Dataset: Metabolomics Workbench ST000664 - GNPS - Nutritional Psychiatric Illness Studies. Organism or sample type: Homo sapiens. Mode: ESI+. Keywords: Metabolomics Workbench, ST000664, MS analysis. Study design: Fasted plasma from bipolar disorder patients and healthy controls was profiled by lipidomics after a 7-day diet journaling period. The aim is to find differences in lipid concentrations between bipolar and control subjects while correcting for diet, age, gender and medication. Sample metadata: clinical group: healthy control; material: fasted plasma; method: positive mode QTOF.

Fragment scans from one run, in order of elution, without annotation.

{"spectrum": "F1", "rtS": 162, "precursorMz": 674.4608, "ms2": {"674.460": 1.000,"545.309": 0.823,"527.297": 0.540,"323.186": 0.485,"489.247": 0.421,"601.367": 0.386,"267.123": 0.330,"471.235": 0.287,"415.172": 0.281,"433.184": 0.280,"657.435": 0.218,"583.365": 0.104,"639.420": 0.087,"379.249": 0.057}}

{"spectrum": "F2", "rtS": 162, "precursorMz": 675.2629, "ms2": {"675.258": 1.000,"546.315": 0.271,"528.304": 0.183,"602.379": 0.136,"323.184": 0.117,"490.250": 0.114,"267.123": 0.099,"658.444": 0.095,"545.313": 0.092,"472.240": 0.088,"324.189": 0.087,"434.194": 0.080,"433.186": 0.071,"527.300": 0.069}}

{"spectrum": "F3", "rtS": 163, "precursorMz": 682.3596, "ms2": {"682.359": 1.000,"637.303": 0.173,"581.242": 0.100,"525.177": 0.020,"393.078": 0.011,"665.455": 0.011,"609.410": 0.009,"680.204": 0.008,"637.366": 0.005,"622.350": 0.005}}

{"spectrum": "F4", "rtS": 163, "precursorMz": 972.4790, "ms2": {"637.303": 1.000,"654.329": 0.216,"581.239": 0.183,"972.478": 0.130,"638.302": 0.039}}

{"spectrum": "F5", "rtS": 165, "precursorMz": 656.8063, "ms2": {"639.311": 1.000,"583.248": 0.472,"637.308": 0.242,"640.315": 0.219,"582.242": 0.098,"581.243": 0.091,"527.187": 0.090,"584.252": 0.070,"656.808": 0.058,"526.182": 0.055,"638.308": 0.049,"525.184": 0.034,"337.024": 0.024,"654.348": 0.022}}

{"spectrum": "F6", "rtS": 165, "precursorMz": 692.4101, "ms2": {"675.392": 1.000,"563.256": 0.285,"362.208": 0.193,"184.073": 0.130,"545.271": 0.129,"577.495": 0.089,"526.873": 0.085,"675.437": 0.072,"119.083": 0.065,"195.036": 0.052,"185.063": 0.050,"414.354": 0.038}}

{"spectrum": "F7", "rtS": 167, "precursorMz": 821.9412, "ms2": {"659.288": 1.000,"637.306": 0.769,"654.331": 0.189,"581.246": 0.163,"656.810": 0.145,"660.290": 0.055,"821.944": 0.050,"638.302": 0.050,"353.264": 0.035}}

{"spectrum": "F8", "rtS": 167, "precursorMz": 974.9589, "ms2": {"637.309": 1.000,"659.284": 0.775,"974.964": 0.595,"644.317": 0.237,"581.246": 0.223,"654.334": 0.137,"643.316": 0.134,"638.300": 0.119,"337.299": 0.091,"662.332": 0.081,"637.352": 0.073,"643.467": 0.059,"644.351": 0.057,"654.367": 0.042}}

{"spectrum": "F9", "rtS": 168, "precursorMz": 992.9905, "ms2": {"637.310": 1.000,"662.281": 0.726,"660.301": 0.642,"662.512": 0.523,"662.534": 0.514,"661.271": 0.514,"661.291": 0.367,"660.268": 0.321,"662.305": 0.294,"661.314": 0.257,"661.510": 0.257,"662.380": 0.257,"662.433": 0.220,"662.328": 0.193}}

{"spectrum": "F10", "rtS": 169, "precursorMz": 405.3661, "ms2": {"405.368": 1.000,"59.062": 0.570,"195.043": 0.093,"289.131": 0.082,"370.294": 0.070,"387.336": 0.048,"195.032": 0.042}}

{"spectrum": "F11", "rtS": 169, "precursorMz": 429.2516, "ms2": {"295.195": 1.000,"429.249": 0.947,"313.205": 0.154,"369.230": 0.141}}

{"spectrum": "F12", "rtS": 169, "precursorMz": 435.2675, "ms2": {"353.268": 1.000,"435.267": 0.329,"375.249": 0.213,"104.992": 0.145,"301.202": 0.031,"301.216": 0.029}}

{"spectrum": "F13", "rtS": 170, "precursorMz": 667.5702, "ms2": {"337.293": 1.000,"667.567": 0.198,"473.355": 0.068,"581.259": 0.039,"563.270": 0.030,"336.293": 0.024}}

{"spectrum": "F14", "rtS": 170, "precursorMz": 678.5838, "ms2": {"331.285": 1.000,"313.273": 0.685,"348.310": 0.471,"239.236": 0.147,"257.247": 0.021}}

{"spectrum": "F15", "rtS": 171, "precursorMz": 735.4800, "ms2": {"735.485": 1.000,"699.511": 0.251,"295.195": 0.240,"625.472": 0.207,"607.458": 0.139,"369.233": 0.116,"387.241": 0.109,"405.205": 0.079,"313.206": 0.042,"353.271": 0.035,"461.274": 0.030,"553.249": 0.028,"541.389": 0.028,"587.392": 0.023}}

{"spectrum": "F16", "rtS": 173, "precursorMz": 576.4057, "ms2": {"576.406": 1.000,"531.272": 0.931,"558.455": 0.498,"119.086": 0.322,"559.304": 0.270,"184.073": 0.154,"263.127": 0.135,"397.204": 0.128,"404.359": 0.088,"540.454": 0.078,"411.200": 0.072,"558.396": 0.059,"133.066": 0.058,"147.115": 0.056}}

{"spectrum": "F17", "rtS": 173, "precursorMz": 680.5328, "ms2": {"663.453": 1.000,"607.387": 0.339,"551.325": 0.215,"495.269": 0.175,"314.278": 0.134,"332.286": 0.115,"515.403": 0.088,"331.280": 0.083,"333.292": 0.077,"439.202": 0.069,"350.313": 0.061,"348.314": 0.061,"315.282": 0.052,"184.076": 0.047}}

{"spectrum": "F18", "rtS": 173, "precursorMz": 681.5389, "ms2": {"664.460": 1.000,"608.395": 0.255,"552.335": 0.236,"495.256": 0.179,"619.435": 0.133,"645.410": 0.091,"621.375": 0.074,"563.255": 0.071,"496.280": 0.066,"217.015": 0.066,"561.379": 0.053,"496.255": 0.046,"333.289": 0.046,"383.143": 0.044}}

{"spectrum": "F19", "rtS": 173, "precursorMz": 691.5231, "ms2": {"691.527": 1.000,"195.037": 0.346,"655.413": 0.037,"631.431": 0.034,"184.073": 0.033,"631.336": 0.032,"497.359": 0.032,"631.169": 0.029,"497.289": 0.026,"116.965": 0.020,"184.085": 0.016,"655.437": 0.015,"497.324": 0.013,"184.065": 0.011}}

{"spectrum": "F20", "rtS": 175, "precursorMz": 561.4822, "ms2": {"561.486": 1.000,"502.297": 0.248,"543.468": 0.105,"195.034": 0.057,"325.259": 0.052,"325.276": 0.039,"293.247": 0.035,"543.495": 0.034,"501.098": 0.026,"423.057": 0.024,"333.286": 0.022,"329.243": 0.021,"525.492": 0.020,"525.466": 0.020}}

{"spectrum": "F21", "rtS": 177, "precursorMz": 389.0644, "ms2": {"195.035": 1.000,"116.968": 0.276,"371.055": 0.200,"389.063": 0.070,"134.977": 0.042}}

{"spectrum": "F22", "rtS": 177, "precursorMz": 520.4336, "ms2": {"503.405": 1.000,"467.389": 0.414,"184.074": 0.283,"520.434": 0.262,"223.166": 0.242,"279.229": 0.238,"485.404": 0.171,"195.028": 0.145,"251.194": 0.103,"326.279": 0.094,"503.444": 0.087,"163.151": 0.083,"135.078": 0.075,"239.161": 0.060}}

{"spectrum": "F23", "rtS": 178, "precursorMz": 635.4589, "ms2": {"635.455": 1.000,"355.215": 0.168,"441.338": 0.095,"59.062": 0.086,"383.305": 0.030,"373.253": 0.024,"321.220": 0.022,"337.215": 0.017,"573.185": 0.015,"553.237": 0.015,"441.365": 0.013,"195.037": 0.013}}

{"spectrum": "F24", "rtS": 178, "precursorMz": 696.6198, "ms2": {"636.451": 1.000,"581.529": 0.471,"100.113": 0.369,"355.215": 0.311,"636.358": 0.201,"581.241": 0.154,"59.063": 0.144,"636.392": 0.134,"581.558": 0.128,"658.402": 0.109,"560.136": 0.101,"634.417": 0.080,"634.311": 0.080,"309.274": 0.075}}

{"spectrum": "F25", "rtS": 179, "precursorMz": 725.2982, "ms2": {"195.036": 1.000,"621.047": 0.338,"427.013": 0.082,"116.969": 0.073,"603.011": 0.069,"603.033": 0.029}}

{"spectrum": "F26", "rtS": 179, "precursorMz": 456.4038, "ms2": {"439.203": 1.000,"383.139": 0.983,"327.080": 0.881,"322.216": 0.636,"321.212": 0.315,"396.259": 0.250,"100.114": 0.204,"292.032": 0.165,"336.232": 0.160,"340.232": 0.095,"383.172": 0.063,"149.021": 0.061,"393.362": 0.051,"295.195": 0.044}}

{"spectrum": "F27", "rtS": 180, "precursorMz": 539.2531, "ms2": {"539.245": 1.000,"159.079": 0.735,"483.187": 0.398,"184.075": 0.367,"477.263": 0.367,"504.407": 0.356,"231.080": 0.306,"403.258": 0.300,"539.261": 0.257,"522.436": 0.256,"477.231": 0.245,"483.201": 0.240,"195.036": 0.182,"330.933": 0.136}}

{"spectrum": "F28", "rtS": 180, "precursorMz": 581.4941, "ms2": {"477.255": 1.000,"195.040": 0.921,"59.062": 0.520,"563.495": 0.362,"546.458": 0.342,"196.043": 0.308,"521.212": 0.195,"233.177": 0.112,"579.565": 0.088,"136.094": 0.085,"519.198": 0.083,"147.124": 0.044,"467.384": 0.040,"369.036": 0.035}}

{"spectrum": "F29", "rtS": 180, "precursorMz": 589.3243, "ms2": {"589.326": 1.000,"59.063": 0.256,"395.076": 0.103,"201.045": 0.037,"572.469": 0.015,"232.980": 0.008,"324.909": 0.006}}

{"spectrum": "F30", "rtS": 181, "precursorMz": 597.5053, "ms2": {"562.489": 1.000,"59.063": 0.585,"281.248": 0.379,"544.478": 0.323,"317.267": 0.229,"580.503": 0.198,"263.235": 0.177,"579.500": 0.172,"561.481": 0.136,"526.470": 0.125,"299.260": 0.091,"279.236": 0.068,"543.468": 0.054,"535.192": 0.054}}

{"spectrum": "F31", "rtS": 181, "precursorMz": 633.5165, "ms2": {"633.519": 1.000,"59.062": 0.185,"195.034": 0.069,"353.195": 0.051,"534.265": 0.043,"573.263": 0.036,"534.284": 0.029,"533.259": 0.029,"616.480": 0.026,"355.224": 0.024,"335.187": 0.023,"533.297": 0.020,"119.081": 0.019,"100.109": 0.018}}

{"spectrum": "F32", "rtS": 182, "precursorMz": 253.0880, "ms2": {"195.037": 1.000,"116.968": 0.708,"59.063": 0.434,"253.087": 0.151,"134.978": 0.059,"88.938": 0.034,"152.989": 0.029,"114.952": 0.024}}

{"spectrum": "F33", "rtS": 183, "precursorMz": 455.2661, "ms2": {"321.207": 1.000,"455.270": 0.542,"395.251": 0.250,"339.221": 0.200,"335.222": 0.071,"232.980": 0.040,"293.004": 0.021}}

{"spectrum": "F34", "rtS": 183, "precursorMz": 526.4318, "ms2": {"526.428": 1.000,"327.203": 0.151,"365.158": 0.103,"490.422": 0.090,"89.060": 0.079,"133.085": 0.078,"327.218": 0.070,"509.423": 0.069,"509.187": 0.061,"509.399": 0.061,"327.191": 0.055,"221.139": 0.050,"177.121": 0.045,"177.108": 0.018}}

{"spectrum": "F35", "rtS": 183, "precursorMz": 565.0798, "ms2": {"371.053": 1.000,"195.035": 0.238,"329.006": 0.135,"565.080": 0.051,"116.969": 0.042,"353.040": 0.039,"268.950": 0.038,"310.991": 0.021}}

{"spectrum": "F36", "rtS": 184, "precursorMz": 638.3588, "ms2": {"638.359": 1.000,"253.091": 0.570,"195.039": 0.324,"582.257": 0.297,"526.197": 0.193,"100.113": 0.138,"59.062": 0.082,"603.419": 0.038,"582.236": 0.037,"581.254": 0.037,"393.071": 0.030,"393.099": 0.030,"526.162": 0.018,"88.078": 0.014}}

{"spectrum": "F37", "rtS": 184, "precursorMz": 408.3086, "ms2": {"250.178": 1.000,"408.309": 0.625,"221.174": 0.599,"266.172": 0.288,"362.306": 0.255,"406.291": 0.178,"81.019": 0.113,"195.122": 0.097,"206.151": 0.087,"178.120": 0.086,"248.161": 0.078,"192.132": 0.076,"164.104": 0.070,"222.182": 0.067}}

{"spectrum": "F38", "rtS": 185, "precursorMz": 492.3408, "ms2": {"492.344": 1.000,"475.295": 0.314,"363.177": 0.191,"419.228": 0.181,"307.109": 0.113,"251.049": 0.083,"474.333": 0.041,"320.325": 0.040,"475.260": 0.025,"432.214": 0.023,"100.111": 0.023,"321.215": 0.013,"86.099": 0.010,"338.322": 0.010}}

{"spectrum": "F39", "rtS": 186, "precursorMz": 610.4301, "ms2": {"610.428": 1.000,"417.371": 0.944,"151.075": 0.398,"557.385": 0.266,"482.376": 0.129,"441.370": 0.061,"593.404": 0.052,"175.074": 0.040,"575.470": 0.040,"513.388": 0.022}}

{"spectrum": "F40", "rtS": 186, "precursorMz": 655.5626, "ms2": {"638.306": 1.000,"655.558": 0.747,"582.241": 0.395,"59.063": 0.107,"581.238": 0.084,"526.175": 0.048,"526.193": 0.037,"525.184": 0.025}}

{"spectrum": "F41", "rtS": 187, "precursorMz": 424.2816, "ms2": {"424.282": 1.000,"237.150": 0.362,"407.346": 0.203,"266.145": 0.171,"422.254": 0.140,"239.154": 0.134,"407.237": 0.131,"133.086": 0.101,"252.145": 0.083,"89.061": 0.069,"407.320": 0.053,"149.021": 0.048,"323.225": 0.047,"230.272": 0.039}}

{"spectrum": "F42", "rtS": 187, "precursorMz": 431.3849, "ms2": {"237.082": 1.000,"195.037": 0.667,"431.387": 0.318,"116.970": 0.162,"228.197": 0.096,"244.191": 0.093,"321.216": 0.059,"175.150": 0.034,"193.162": 0.030,"413.367": 0.030,"386.337": 0.029}}

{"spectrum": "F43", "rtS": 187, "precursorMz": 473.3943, "ms2": {"473.395": 1.000,"88.076": 0.657,"195.037": 0.260,"279.092": 0.200,"59.064": 0.101,"116.970": 0.074,"244.192": 0.071,"201.043": 0.050,"390.973": 0.050,"237.077": 0.047,"385.156": 0.040,"237.090": 0.039,"70.070": 0.015}}

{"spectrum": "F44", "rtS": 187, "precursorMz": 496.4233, "ms2": {"496.416": 1.000,"283.172": 0.562,"184.071": 0.320,"479.399": 0.313,"443.383": 0.111,"478.341": 0.097,"89.061": 0.085,"104.106": 0.076,"133.083": 0.068,"461.385": 0.063,"461.409": 0.056,"478.319": 0.050,"111.096": 0.048,"335.251": 0.036}}

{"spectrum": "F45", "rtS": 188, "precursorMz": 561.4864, "ms2": {"561.483": 1.000,"525.460": 0.047,"289.151": 0.043,"379.282": 0.040,"543.482": 0.036,"525.479": 0.035,"457.333": 0.033,"391.348": 0.030,"543.178": 0.024,"205.040": 0.022,"67.060": 0.013,"59.060": 0.012,"195.033": 0.007}}

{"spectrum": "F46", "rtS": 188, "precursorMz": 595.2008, "ms2": {"560.478": 1.000,"401.193": 0.669,"578.485": 0.608,"577.475": 0.357,"524.458": 0.290,"595.201": 0.250,"559.469": 0.246,"535.204": 0.220,"542.447": 0.212,"406.388": 0.157,"578.512": 0.125,"542.481": 0.121,"392.361": 0.103,"279.234": 0.094}}

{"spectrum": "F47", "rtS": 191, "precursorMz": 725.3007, "ms2": {"195.033": 1.000,"725.302": 0.416,"603.057": 0.279,"621.046": 0.252,"427.014": 0.211,"621.029": 0.133,"116.972": 0.099,"368.295": 0.064,"665.340": 0.052,"664.989": 0.052,"134.981": 0.039,"368.272": 0.026}}

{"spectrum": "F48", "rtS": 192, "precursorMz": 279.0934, "ms2": {"279.091": 1.000,"98.976": 0.639,"158.997": 0.441,"201.046": 0.438,"149.024": 0.299,"159.032": 0.267,"219.055": 0.147,"219.017": 0.055,"173.050": 0.045,"171.033": 0.038,"177.008": 0.037,"219.091": 0.034,"205.083": 0.024,"183.036": 0.023}}

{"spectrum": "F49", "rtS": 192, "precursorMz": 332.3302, "ms2": {"332.328": 1.000,"149.060": 0.202,"240.270": 0.159,"91.055": 0.136,"119.084": 0.118,"212.063": 0.075,"315.138": 0.061,"150.030": 0.052,"281.050": 0.043,"279.225": 0.043,"248.984": 0.040,"117.075": 0.037,"315.261": 0.030,"314.310": 0.030}}

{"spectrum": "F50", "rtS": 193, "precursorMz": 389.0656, "ms2": {"195.036": 1.000,"116.968": 0.291,"371.054": 0.203,"389.063": 0.061,"134.979": 0.042}}

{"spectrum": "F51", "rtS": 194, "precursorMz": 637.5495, "ms2": {"577.275": 1.000,"517.263": 0.858,"637.550": 0.812,"503.237": 0.784,"232.979": 0.344,"293.001": 0.148,"325.033": 0.134,"59.063": 0.114,"581.225": 0.098,"525.181": 0.088,"250.989": 0.081,"475.377": 0.067,"443.329": 0.065,"581.248": 0.050}}

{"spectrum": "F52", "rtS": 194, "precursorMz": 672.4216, "ms2": {"672.420": 1.000,"573.323": 0.236,"195.034": 0.158,"655.498": 0.131,"459.286": 0.099,"547.020": 0.094,"161.130": 0.091,"573.240": 0.082,"478.177": 0.078,"577.079": 0.074,"559.072": 0.060,"444.969": 0.043,"397.203": 0.041,"637.185": 0.039}}

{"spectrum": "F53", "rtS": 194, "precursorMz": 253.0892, "ms2": {"195.037": 1.000,"116.968": 0.706,"59.063": 0.363,"253.090": 0.095,"134.979": 0.047,"88.936": 0.029,"114.954": 0.027,"152.989": 0.022}}

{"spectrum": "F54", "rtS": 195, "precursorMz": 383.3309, "ms2": {"323.225": 1.000,"383.326": 0.767,"341.232": 0.149,"309.206": 0.048,"98.977": 0.023}}

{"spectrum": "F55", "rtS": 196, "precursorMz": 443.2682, "ms2": {"323.224": 1.000,"309.210": 0.657,"443.266": 0.549,"383.247": 0.275,"341.237": 0.173,"327.218": 0.100,"401.266": 0.038,"324.223": 0.035}}

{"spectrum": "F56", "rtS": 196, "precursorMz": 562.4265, "ms2": {"562.420": 1.000,"217.018": 0.832,"218.021": 0.256,"545.281": 0.090,"368.277": 0.067,"104.107": 0.062,"443.275": 0.025,"502.286": 0.024,"125.001": 0.022,"119.088": 0.020,"499.410": 0.020,"184.067": 0.017}}

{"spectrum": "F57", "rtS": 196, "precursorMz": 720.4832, "ms2": {"184.074": 1.000,"718.245": 0.103,"375.311": 0.099,"367.273": 0.098,"367.285": 0.082}}

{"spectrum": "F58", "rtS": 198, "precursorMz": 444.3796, "ms2": {"444.378": 1.000,"59.062": 0.653,"324.230": 0.564,"310.216": 0.263,"323.224": 0.197,"384.253": 0.173,"342.239": 0.158,"309.210": 0.131,"100.112": 0.113,"341.229": 0.064,"383.245": 0.045,"384.283": 0.032,"325.225": 0.029,"328.214": 0.027}}

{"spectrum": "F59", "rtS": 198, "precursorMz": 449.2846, "ms2": {"367.283": 1.000,"389.262": 0.377,"449.280": 0.266,"104.992": 0.145,"414.344": 0.097,"195.035": 0.089,"315.231": 0.070,"59.062": 0.058,"372.103": 0.054,"356.081": 0.052,"407.262": 0.031,"178.974": 0.021}}

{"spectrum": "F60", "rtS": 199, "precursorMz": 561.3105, "ms2": {"217.016": 1.000,"561.309": 0.343,"367.281": 0.089,"443.282": 0.030,"235.024": 0.021}}
